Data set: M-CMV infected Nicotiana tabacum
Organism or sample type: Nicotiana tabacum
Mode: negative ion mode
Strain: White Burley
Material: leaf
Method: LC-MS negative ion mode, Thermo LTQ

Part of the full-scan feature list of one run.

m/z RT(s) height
335.3 306 2.2e4
317.3 306 9.6e3
334.5 306 6.2e3
365.3 307 2.4e4
269.3 307 1.3e4
367.3 307 8.5e3
194.2 308 7.4e3
293.3 308 2.5e5
291.3 308 1.3e5
315.3 309 3.6e4
313.3 309 3.4e4
699.1 309 2.1e4
277.2 309 1.1e4
185.1 310 2.0e4
607.2 310 1.3e4
271.3 310 7.7e3
315.4 312 4.2e4
381.3 312 6.1e3
321.2 312 5.0e4
635.2 312 2.4e4
263.2 312 2.0e4
593.2 312 1.3e4
742.6 312 9.4e3
293.3 313 3.8e4
634.5 313 7.6e3
295.4 313 6.3e4
193.2 313 7.5e3
775.5 313 7.3e3
343.3 313 6.9e3
395.3 313 6.3e3
413.0 313 6.0e3
741.5 313 2.1e4
633.1 313 2.1e4
311.4 313 1.6e4
859.5 313 9.4e3
277.3 313 8.6e3
319.3 314 1.3e4
621.2 314 1.4e5
847.3 314 2.3e4
222.4 315 1.1e4
199.2 315 1.3e5
315.3 316 7.9e4
845.6 316 1.0e4
385.3 316 9.5e3
295.3 317 6.7e4
277.3 317 7.0e4
339.0 317 1.9e4
593.1 317 1.8e4
307.3 317 1.2e4
579.1 317 1.1e4
92.2 317 9.0e3
249.3 318 1.6e5
663.2 318 2.5e4
846.3 318 4.1e4
676.2 318 6.5e3
265.2 319 1.4e5
297.3 319 6.5e4
900.9 319 2.5e4
321.3 319 2.5e4
299.4 319 2.2e4
932.9 319 9.4e3
328.1 319 7.3e3
106.2 319 6.8e3
355.2 319 6.7e3
635.2 319 4.7e5
551.3 319 1.1e4
291.3 319 9.0e3
398.6 319 6.4e3
671.6 319 6.4e3
225.3 319 6.4e3
213.2 320 5.6e6
426.9 320 1.5e5
259.0 320 1.1e4
293.2 321 4.8e4
317.3 321 1.7e4
392.9 321 6.3e3
299.3 321 2.6e5
593.1 321 2.3e4
361.3 321 5.9e3
677.1 322 4.9e4
92.2 322 1.1e4
263.4 322 8.8e3
309.3 322 1.2e4
642.9 322 8.8e3
395.1 322 6.3e3
577.5 322 6.2e3
311.3 323 1.5e5
372.8 323 7.3e4
657.5 323 2.7e4
235.2 323 1.0e4
269.3 323 1.0e4
815.7 324 4.5e5
913.4 324 1.2e4
321.3 324 1.1e4
239.4 324 7.1e3
421.4 324 6.3e3
254.5 324 4.8e6
253.5 324 1.1e6
252.4 324 1.5e5
508.5 324 9.8e4
